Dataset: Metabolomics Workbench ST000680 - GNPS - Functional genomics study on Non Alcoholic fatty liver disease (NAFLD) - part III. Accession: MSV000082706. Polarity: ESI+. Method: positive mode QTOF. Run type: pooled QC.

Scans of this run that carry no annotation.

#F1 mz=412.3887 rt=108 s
strong (>30%): 412.387
medium (5-30%): 59.063 395.385
weak (<5%): 88.111 100.109 134.117 293.166 293.183 311.217 352.220

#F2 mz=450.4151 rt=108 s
strong (>30%): 88.112 450.415
medium (5-30%): 283.155 415.327 433.151 433.205 433.243
weak (<5%): 59.063 60.064 377.106

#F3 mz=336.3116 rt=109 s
strong (>30%): 151.096 319.287
medium (5-30%): 89.060 133.084
weak (<5%): 301.290

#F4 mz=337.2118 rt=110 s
strong (>30%): 59.063 151.095 320.290 337.211
medium (5-30%): 89.059 152.098 319.272
weak (<5%): 133.085 254.150 279.098

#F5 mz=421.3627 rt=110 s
strong (>30%): 59.063 421.366
medium (5-30%): 231.021 326.061 338.974 361.149 361.197
weak (<5%): 102.128 231.005 305.087

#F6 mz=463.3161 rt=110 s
strong (>30%): 463.318
medium (5-30%): 59.064 343.198 446.122
weak (<5%): 84.080 101.113 358.923 403.329 428.302 445.362

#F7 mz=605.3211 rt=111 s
strong (>30%): 605.327
medium (5-30%): 59.062
weak (<5%): 88.116 119.086

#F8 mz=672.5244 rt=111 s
strong (>30%): 672.527
medium (5-30%): 463.362 655.317
weak (<5%): 184.077 229.221 302.312 314.122 369.171 543.235 655.526

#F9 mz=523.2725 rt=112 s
strong (>30%): 523.273
medium (5-30%): 59.063 184.074
weak (<5%): 104.105 185.077 258.107 325.280 340.296 505.346 505.381

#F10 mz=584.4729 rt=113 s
strong (>30%): 584.473
medium (5-30%): 229.218 566.487 567.448
weak (<5%): 131.101 185.193 302.310 375.323 376.322 567.393

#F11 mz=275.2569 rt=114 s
strong (>30%): 89.063 107.068 107.076 214.962 256.969
medium (5-30%): 55.057 59.062 154.982 163.120 258.083

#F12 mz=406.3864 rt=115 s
strong (>30%): 88.113 406.387
medium (5-30%): 59.062 97.070 214.962 281.042 281.061 308.297 365.249 389.205
